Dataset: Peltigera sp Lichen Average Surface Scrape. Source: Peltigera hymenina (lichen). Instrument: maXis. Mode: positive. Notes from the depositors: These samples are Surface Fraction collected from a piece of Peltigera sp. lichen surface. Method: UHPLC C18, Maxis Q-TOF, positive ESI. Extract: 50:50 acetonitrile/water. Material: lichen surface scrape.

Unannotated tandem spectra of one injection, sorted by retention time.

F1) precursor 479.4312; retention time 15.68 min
VERY STRONG: [479.4378]
MEDIUM: [461.4253, 422.3676, 421.3572, 462.4288, 463.4314, 321.3200, 476.3908, 185.0387, 322.3323]

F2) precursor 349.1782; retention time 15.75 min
VERY STRONG: [349.1823]
MEDIUM: [311.1234]
WEAK: [305.9313, 335.1253, 347.3041, 293.2135, 308.2962, 260.1996, 347.2162, 102.9712]

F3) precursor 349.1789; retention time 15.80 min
VERY STRONG: [349.1810]
MEDIUM: [311.1266, 303.3467]
WEAK: [281.1126, 306.3457, 323.0054, 290.7071, 295.9498, 291.0674, 325.6763]

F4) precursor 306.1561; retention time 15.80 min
VERY STRONG: [306.1598]
STRONG: [149.0210]
MEDIUM: [246.7837, 233.7837, 237.8763, 206.1526, 137.1004, 219.9857, 233.2180, 134.0990]

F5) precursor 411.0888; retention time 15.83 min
VERY STRONG: [411.0926]
MEDIUM: [239.2630, 330.8002, 407.3743, 409.3900, 142.0667, 109.0965, 328.3504, 137.1308, 262.9037]

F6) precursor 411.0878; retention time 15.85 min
VERY STRONG: [411.0920]
MEDIUM: [392.7808, 135.1315, 105.0724, 376.2107, 175.1517, 192.1810, 137.1006, 275.7397, 364.9009]

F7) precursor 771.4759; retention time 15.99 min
VERY STRONG: [771.4845]
MEDIUM: [626.7629, 497.4911, 226.9529, 585.4519, 692.4118, 391.2829]
WEAK: [362.9391, 745.2207, 513.1410]

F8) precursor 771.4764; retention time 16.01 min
VERY STRONG: [771.4825]
MEDIUM: [498.9198, 301.1370]
WEAK: [226.9548, 496.8960, 648.4224, 133.9885, 169.1195, 715.8601, 430.9211]

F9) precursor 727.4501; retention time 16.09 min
VERY STRONG: [727.4589]
MEDIUM: [502.4849]
WEAK: [686.4531, 283.1960, 639.8865, 492.8544, 550.0729, 685.4345, 210.9964, 566.3286]

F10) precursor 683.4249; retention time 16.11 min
VERY STRONG: [683.4333]
WEAK: [507.4544, 597.3015, 640.6274, 306.8868, 506.7014, 663.4358, 225.0871, 275.1652, 319.2222]

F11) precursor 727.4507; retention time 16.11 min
VERY STRONG: [727.4612]
MEDIUM: [685.4283, 227.0892, 589.5149, 724.5148, 713.0848, 297.2360, 269.1956, 455.3156, 686.4346]

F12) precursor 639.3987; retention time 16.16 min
VERY STRONG: [639.4074]
WEAK: [637.4935, 553.2949, 193.1449, 636.4465, 637.4009, 232.0858, 630.2205, 200.0967, 549.9788]

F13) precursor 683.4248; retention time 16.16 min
VERY STRONG: [683.4332]
WEAK: [681.7479, 419.2176, 451.2888, 560.3286, 592.1406, 393.2025, 597.3079, 601.3931, 470.3305]

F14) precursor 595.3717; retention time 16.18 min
VERY STRONG: [363.7798, 365.1286, 127.0336, 171.0586, 544.1877, 155.0624, 143.1124, 510.2697, 333.6734, 141.0460]

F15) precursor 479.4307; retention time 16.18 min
VERY STRONG: [461.4291]
STRONG: [462.4308, 422.3601, 125.1108, 421.3594]
MEDIUM: [460.4253, 127.1189, 225.1448, 465.3154, 344.8765]

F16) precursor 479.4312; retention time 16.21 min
VERY STRONG: [479.4368, 461.4239]
STRONG: [225.1396, 462.4252]
MEDIUM: [464.4441, 125.1079, 321.3199, 295.1356, 128.0676, 477.3882]

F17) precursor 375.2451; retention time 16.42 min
VERY STRONG: [305.1484, 197.0790, 260.8780, 372.4370, 355.1502, 364.9504, 111.0408, 179.0353, 278.8552, 373.2633]

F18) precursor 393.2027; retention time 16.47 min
VERY STRONG: [391.3135, 362.1876, 277.1197, 391.1613]
STRONG: [327.9218, 169.1586, 391.2483, 376.1181, 135.1177, 249.1254]

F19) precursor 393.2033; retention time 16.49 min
VERY STRONG: [391.2843, 380.9198]
STRONG: [323.2610, 317.8545, 391.0788, 129.0269, 279.1645, 323.1279, 325.2278, 366.8083]

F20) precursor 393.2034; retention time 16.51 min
VERY STRONG: [393.2074]
MEDIUM: [310.9129, 389.7219, 151.1487, 257.1431, 347.2614, 268.1906, 319.2967, 173.1293, 289.0912]

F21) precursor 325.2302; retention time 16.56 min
VERY STRONG: [285.2755, 325.2343]
STRONG: [267.2674]
MEDIUM: [165.1598, 76.1030, 303.2813, 318.2733, 286.2831, 217.0373, 250.2608]

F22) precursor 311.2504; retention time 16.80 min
VERY STRONG: [311.2535, 309.2014]
MEDIUM: [162.9038, 309.1312, 296.2380, 284.1849, 142.9435, 116.9565, 243.8476, 296.1695]

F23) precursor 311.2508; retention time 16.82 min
VERY STRONG: [309.2044]
MEDIUM: [309.1218, 298.7130, 70.9915, 161.8056, 290.0327, 292.1414, 143.0911, 227.8605, 174.0865]

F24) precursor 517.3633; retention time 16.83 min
VERY STRONG: [517.3677]
MEDIUM: [515.3575, 147.9868, 478.9207, 278.9947, 160.9788, 183.1054, 319.2468, 109.0344, 102.1329]

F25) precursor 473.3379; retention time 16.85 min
VERY STRONG: [429.3075, 441.3029, 206.1928, 406.3304]
STRONG: [162.0081, 468.3557, 95.0801, 242.8569, 159.9651, 309.1952]

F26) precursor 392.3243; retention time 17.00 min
VERY STRONG: [392.3268]
STRONG: [297.2285]
MEDIUM: [173.1160, 215.8607, 142.0334, 311.1266, 172.1119, 349.3635, 203.1773, 217.1053]

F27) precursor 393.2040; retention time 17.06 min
VERY STRONG: [393.2077]
MEDIUM: [276.1925, 206.1480, 172.1118, 277.1905, 374.3134, 127.9798, 236.1617, 222.1431, 191.0621]

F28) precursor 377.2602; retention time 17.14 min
VERY STRONG: [377.2647]
MEDIUM: [375.2921, 251.1741]
WEAK: [109.1029, 126.1424, 241.0613, 276.3314, 349.6500, 320.2146, 304.1518]

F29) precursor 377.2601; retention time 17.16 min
VERY STRONG: [145.1003, 213.1643, 123.1140, 147.1091, 193.1726, 175.1515, 317.6589, 375.2934, 285.1921, 178.1195]

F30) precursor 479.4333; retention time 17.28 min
VERY STRONG: [479.4390]
STRONG: [461.4280, 462.4335]
MEDIUM: [421.3570, 226.1540, 399.2006, 423.3677, 404.1349, 263.1425, 82.0432]

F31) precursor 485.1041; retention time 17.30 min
VERY STRONG: [483.3609, 441.2954, 442.2896, 191.1779, 133.0871, 426.1166, 388.7990, 159.1180, 351.4352, 326.1579]

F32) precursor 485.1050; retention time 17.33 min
VERY STRONG: [483.2746, 286.7135, 482.7919, 431.4702, 430.8214, 325.3065, 293.2719, 365.2391, 317.6945]
STRONG: [203.1037]

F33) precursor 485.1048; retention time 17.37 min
VERY STRONG: [485.1118]
MEDIUM: [482.2870, 407.3683]
WEAK: [339.2960, 316.1743, 483.2877, 221.1831, 381.0593, 439.1816, 442.2959]

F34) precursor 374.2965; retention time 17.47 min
VERY STRONG: [374.3009]
MEDIUM: [372.2271, 308.2581, 246.8559, 314.1815, 363.7875, 295.2726, 305.1625, 269.0026, 372.1554]

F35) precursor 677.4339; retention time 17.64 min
VERY STRONG: [378.2481, 416.8700, 311.2606, 524.8582, 525.5059, 626.0864, 337.1405, 323.2746, 614.4723, 537.4771]

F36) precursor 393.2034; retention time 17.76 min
VERY STRONG: [393.2072]
MEDIUM: [347.1954, 147.1115, 121.1059, 391.2060, 285.0342, 329.0866, 390.3229, 254.2467, 161.1328]

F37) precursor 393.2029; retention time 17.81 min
VERY STRONG: [393.2072]
MEDIUM: [208.2327, 179.1116, 185.1334, 308.1356, 248.1960, 337.3226, 219.1040, 391.3419, 165.0393]

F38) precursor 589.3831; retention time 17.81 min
VERY STRONG: [589.3876]
MEDIUM: [107.9707, 362.9337, 587.5488, 388.2454, 444.4401, 555.3285, 567.3278, 515.0678, 165.1288]

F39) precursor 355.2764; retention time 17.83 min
VERY STRONG: [355.2801]
MEDIUM: [338.3417, 330.9124, 333.1683, 341.2381, 325.1592, 142.1141, 198.1840, 201.8829, 212.9783]

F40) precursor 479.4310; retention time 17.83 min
VERY STRONG: [479.4344]
STRONG: [461.4235, 421.3578, 463.4367]
MEDIUM: [322.3262, 409.3169, 230.0135, 321.3282, 477.2254, 477.4667]

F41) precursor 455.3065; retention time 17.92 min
VERY STRONG: [453.1998, 416.2561, 181.1258, 351.2702, 453.2477, 311.1829, 453.7957, 137.1309, 259.0454, 435.4441]

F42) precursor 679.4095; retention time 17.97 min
VERY STRONG: [679.4186]
MEDIUM: [677.4226]
WEAK: [226.9479, 677.5383, 132.9607, 397.3100, 634.8713, 352.2676, 379.2427, 397.2823]

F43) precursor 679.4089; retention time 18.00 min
VERY STRONG: [679.4156]
WEAK: [677.4201, 677.6475, 380.2554, 323.2169, 127.1167, 234.8351, 435.1574, 288.2557, 625.5826]

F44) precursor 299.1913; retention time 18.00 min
VERY STRONG: [299.1953]
MEDIUM: [235.2440, 240.2431, 232.9843, 281.2164, 238.2206, 297.1532, 191.1864, 247.8956, 297.2426]

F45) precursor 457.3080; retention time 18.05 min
VERY STRONG: [457.3112]
STRONG: [455.3128]
MEDIUM: [315.1557, 333.2423, 247.7948, 160.0733, 220.2102, 439.3941, 305.1661, 378.8593]

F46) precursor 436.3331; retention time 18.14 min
VERY STRONG: [436.3393]
MEDIUM: [357.3565]
WEAK: [280.1863, 392.0515, 149.0229, 122.9419, 314.7642, 403.0598, 244.8682, 298.1150]

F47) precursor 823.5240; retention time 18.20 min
VERY STRONG: [823.5325]
MEDIUM: [158.9823, 436.3449, 798.4336, 240.2460, 385.2002, 717.6506, 329.2381, 601.7397, 359.2650]

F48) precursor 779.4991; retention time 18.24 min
VERY STRONG: [184.0679]
STRONG: [758.5809, 760.5964, 217.0967, 347.2056]
MEDIUM: [335.2534, 325.2197, 413.2001, 265.9559, 431.3091]

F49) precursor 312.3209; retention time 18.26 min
VERY STRONG: [312.3253]
MEDIUM: [148.1831, 102.0887, 130.1235, 136.8375, 109.1072, 158.9682, 205.9617, 309.2097, 229.2417]

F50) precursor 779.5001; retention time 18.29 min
VERY STRONG: [184.0726]
STRONG: [226.9526, 175.0463, 764.0674, 758.5483, 324.9871, 386.9057, 117.0899, 362.9037, 521.3480]

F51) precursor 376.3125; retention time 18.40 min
VERY STRONG: [169.8760, 215.2380, 233.1936, 158.9661, 306.1645, 184.0813, 306.2481, 370.3878, 374.2282, 373.1393]

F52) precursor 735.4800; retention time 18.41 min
VERY STRONG: [735.4899]
MEDIUM: [474.3810, 225.0416, 297.8427, 731.5421, 236.1363, 184.1677, 120.9612, 294.9507, 300.9664]

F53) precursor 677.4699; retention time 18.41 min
VERY STRONG: [675.5152, 444.9013, 339.3415, 226.9546, 177.1271, 675.4466, 158.9897, 311.1473, 337.1296, 657.6492]

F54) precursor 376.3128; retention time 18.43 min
VERY STRONG: [376.3169]
WEAK: [335.1437, 153.0779, 189.9139, 255.2281, 170.0993, 54.0059, 242.9157, 373.2758, 254.9070]

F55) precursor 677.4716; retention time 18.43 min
VERY STRONG: [677.4738]
STRONG: [338.3380, 339.3431]
MEDIUM: [675.4733, 114.0939, 473.1187, 611.4258, 111.1161, 360.3220, 659.6439]

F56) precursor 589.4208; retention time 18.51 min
VERY STRONG: [589.4261]
MEDIUM: [356.8958, 335.2128, 553.3583, 217.1076, 248.7574, 419.3556, 255.0531, 393.2220, 539.7114]

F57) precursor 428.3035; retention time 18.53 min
VERY STRONG: [360.3232]
STRONG: [226.9502, 361.3224]
MEDIUM: [267.8346, 426.3086, 296.0625, 384.2393, 321.6580, 360.2233, 386.2121]

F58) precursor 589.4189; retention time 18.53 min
VERY STRONG: [589.4239]
MEDIUM: [217.1002, 251.1251, 505.8083, 523.3663, 293.1689, 302.1897, 263.0968, 250.1415, 225.1281]

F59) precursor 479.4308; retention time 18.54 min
VERY STRONG: [461.4241, 462.4317]
STRONG: [321.3224, 476.2662, 421.3524, 436.9687, 217.1000, 322.3259, 463.4325, 296.2543]

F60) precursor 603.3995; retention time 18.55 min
VERY STRONG: [603.4056]
MEDIUM: [173.0770, 265.9617]
WEAK: [92.8593, 180.1009, 181.0236, 206.9105, 363.2290, 305.1414, 56.9017]

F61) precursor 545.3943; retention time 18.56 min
VERY STRONG: [545.3986]
MEDIUM: [543.3542, 235.1398, 543.3914, 474.2747, 171.0922, 186.1202, 255.2309, 360.3269]
WEAK: [173.0799]

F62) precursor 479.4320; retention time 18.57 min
VERY STRONG: [479.4361]
STRONG: [321.3276, 461.4259, 421.3568]
MEDIUM: [477.3356, 225.1404, 395.2701, 462.4198, 322.3250, 394.2618]

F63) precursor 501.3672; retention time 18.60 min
VERY STRONG: [501.3735]
MEDIUM: [226.9489, 499.3676]
WEAK: [498.3738, 280.2094, 448.8824, 162.9030, 498.8329, 471.3156, 294.9285]

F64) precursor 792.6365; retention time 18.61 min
VERY STRONG: [455.3133]
STRONG: [456.3139]
MEDIUM: [457.3137, 497.3051, 361.3255, 376.3148, 449.2283, 789.4982, 790.7079, 289.1385]

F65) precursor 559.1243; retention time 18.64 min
VERY STRONG: [559.1323]
WEAK: [557.3667, 557.4268, 332.1703, 537.0200, 515.3485, 157.0860, 331.1662, 357.2499, 471.3849]

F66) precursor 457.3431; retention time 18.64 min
VERY STRONG: [457.3487]
MEDIUM: [455.3119]
WEAK: [360.3210, 361.3206, 393.3490, 376.3960, 433.0719, 357.2198, 315.1526, 176.0035]

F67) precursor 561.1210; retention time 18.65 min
VERY STRONG: [559.1309]
STRONG: [559.3835]
WEAK: [558.5450, 282.8946]

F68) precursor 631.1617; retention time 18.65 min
VERY STRONG: [362.9206, 430.9154, 226.9506, 560.1411, 561.1313, 158.9630, 599.8719, 294.9399]
STRONG: [225.0660, 562.1397]

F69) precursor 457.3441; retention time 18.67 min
VERY STRONG: [457.3476]
MEDIUM: [455.3103]
WEAK: [393.2099, 437.4146, 118.8951, 344.8949, 255.2153, 292.7537, 176.0799, 226.0581]

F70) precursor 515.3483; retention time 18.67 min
VERY STRONG: [515.3525]
MEDIUM: [451.3114, 118.1194, 226.9454, 133.0892, 332.2170, 365.1399, 513.3912, 513.3457, 424.3677]

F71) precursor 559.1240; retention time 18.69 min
VERY STRONG: [559.1310]
MEDIUM: [557.4297, 543.4742]
WEAK: [277.1697, 461.2211, 482.5741, 539.9536, 544.2448, 439.2617, 533.5349]

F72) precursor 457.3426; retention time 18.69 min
VERY STRONG: [455.3112]
STRONG: [393.2014]
MEDIUM: [439.4161, 453.9492, 383.7261, 360.3381, 384.1980, 140.1472, 177.1701, 390.2333]

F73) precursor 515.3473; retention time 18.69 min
VERY STRONG: [515.3525]
MEDIUM: [451.3214, 226.9517, 184.8929, 449.1995, 395.2189, 411.1521, 512.2903, 284.1115, 313.1986]

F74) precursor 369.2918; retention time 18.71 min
VERY STRONG: [355.0681]
STRONG: [299.2037, 329.1740, 300.9606, 222.1259, 285.0101, 301.2151, 354.4122, 177.1225, 356.0727]

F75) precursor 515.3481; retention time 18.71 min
VERY STRONG: [515.3549]
MEDIUM: [449.1901, 251.1403, 451.3240, 175.0492, 477.3679, 512.8538, 381.2933, 181.9682, 449.3135]

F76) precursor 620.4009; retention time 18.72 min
VERY STRONG: [618.1556, 617.1409, 617.4374, 367.2854, 618.4318, 617.5801, 301.2024, 600.5946, 467.7326, 158.9702]

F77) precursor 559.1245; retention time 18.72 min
VERY STRONG: [559.1316]
MEDIUM: [173.0808, 372.4106, 495.3416, 138.9411, 274.8485, 457.1013, 500.7828, 482.4868, 556.3326]

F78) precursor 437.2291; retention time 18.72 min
VERY STRONG: [358.3536, 357.3520, 421.3427, 435.2639, 254.0759, 227.2874, 299.1988, 434.2165, 421.3975, 305.1566]

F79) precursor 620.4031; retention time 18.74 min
VERY STRONG: [620.4099]
MEDIUM: [618.5955, 373.7400, 369.3319, 408.3101, 281.1764, 220.1779, 461.4767, 469.9122, 227.2629]

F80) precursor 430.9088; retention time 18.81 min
VERY STRONG: [226.9494]
STRONG: [428.2989]
MEDIUM: [220.2455, 421.3387, 294.9376, 227.9488, 158.9594, 348.1996, 362.9257, 412.3824]

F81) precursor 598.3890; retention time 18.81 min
VERY STRONG: [598.3929]
MEDIUM: [595.2744, 210.9915, 158.9646, 362.9343, 324.9901, 217.1930, 379.9600, 254.1320, 306.2029]

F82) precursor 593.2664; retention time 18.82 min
VERY STRONG: [593.2731]
STRONG: [533.2551]
MEDIUM: [173.0778, 534.2567, 460.2150, 591.4766, 158.9610, 267.1772, 386.9911, 177.1060]

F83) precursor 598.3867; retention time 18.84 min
VERY STRONG: [158.9635, 226.9542, 596.5067, 493.1147, 587.4050, 566.8541, 460.9252]
STRONG: [596.2832, 227.9565, 406.3025]

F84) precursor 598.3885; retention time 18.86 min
VERY STRONG: [598.3950]
MEDIUM: [226.9441, 595.4045, 594.8708, 228.1940, 577.0786, 173.0716, 265.9622, 312.3004, 335.2934]

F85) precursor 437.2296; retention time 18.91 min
VERY STRONG: [437.2339]
STRONG: [339.3384]
MEDIUM: [435.3415, 357.3555, 434.3638, 236.9897, 435.3890, 228.8252, 223.1643, 367.2787]

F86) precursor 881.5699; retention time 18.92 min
VERY STRONG: [881.5748, 217.1050]
STRONG: [226.9524]
MEDIUM: [129.9913, 446.3126, 158.9621, 265.9614, 445.3106, 471.2711, 449.1638]

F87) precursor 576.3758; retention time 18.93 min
VERY STRONG: [576.3822]
MEDIUM: [573.3916, 573.4845, 439.1355, 442.8693]
WEAK: [574.2703, 554.0331, 300.9770, 364.9270, 167.0629]

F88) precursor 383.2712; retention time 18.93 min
VERY STRONG: [383.2760]
MEDIUM: [309.0867, 145.0642, 175.9584, 315.0992, 109.0654, 175.0803, 316.1848, 165.9149, 339.1271]

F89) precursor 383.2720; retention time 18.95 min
VERY STRONG: [383.2736]
MEDIUM: [109.1028, 279.1840, 273.1477, 381.2744, 290.9482, 90.9685, 159.1154, 152.1805, 101.0435]

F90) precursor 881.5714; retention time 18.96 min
VERY STRONG: [217.1033]
STRONG: [881.5822]
MEDIUM: [226.9477, 265.9587, 301.2092, 498.8871, 337.1471, 166.0560, 343.2520, 507.4039]

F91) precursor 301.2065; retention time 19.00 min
VERY STRONG: [301.2098]
MEDIUM: [283.1768]
WEAK: [299.2236, 258.2462, 177.1166, 240.2289, 299.1574, 160.8195, 270.8006, 299.1844]

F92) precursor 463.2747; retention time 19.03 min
VERY STRONG: [463.2804]
MEDIUM: [393.2029, 355.2243, 460.7679, 227.0682]
WEAK: [266.7097, 372.9060, 425.2342, 308.9404, 96.1254]

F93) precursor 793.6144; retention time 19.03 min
VERY STRONG: [250.1765, 221.1736, 408.3075]
STRONG: [266.1739, 362.3023, 409.3068, 791.7120]
MEDIUM: [236.1677, 207.1517, 222.1762]

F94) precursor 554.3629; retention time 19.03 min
VERY STRONG: [301.2110, 554.3704]
MEDIUM: [495.3359, 173.0771, 302.2175, 497.3321, 551.3391, 417.7402, 551.4473, 496.4182]

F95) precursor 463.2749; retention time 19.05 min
VERY STRONG: [393.2112, 355.2268, 461.3654, 239.2387, 241.1018, 356.2253]
STRONG: [122.0673, 339.8905, 223.0611, 246.9875]

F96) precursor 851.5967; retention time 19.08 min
VERY STRONG: [226.9506, 408.3308, 437.1844, 226.8339, 361.3277, 430.9367]
STRONG: [149.0442, 416.4061, 433.3655, 364.2050]

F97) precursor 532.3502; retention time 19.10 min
VERY STRONG: [532.3555]
MEDIUM: [226.9458, 251.1703, 487.3557, 529.3657, 175.1280, 402.3010, 276.1498, 337.1769, 117.0857]

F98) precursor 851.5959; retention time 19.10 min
VERY STRONG: [226.9484, 158.9597, 442.2909, 430.9179, 848.5247, 301.2148, 849.6208, 134.9997, 174.9490, 766.7001]

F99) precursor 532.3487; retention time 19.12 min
VERY STRONG: [532.3545]
MEDIUM: [530.3812, 529.3707, 226.9515, 405.2639, 487.3464, 334.8269, 402.7796, 288.9284, 158.9623]

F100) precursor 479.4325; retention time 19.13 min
VERY STRONG: [479.4369, 461.4275]
STRONG: [462.4312, 463.4259]
MEDIUM: [477.3104, 225.1384, 321.3302, 421.3687, 477.3877, 216.1503]
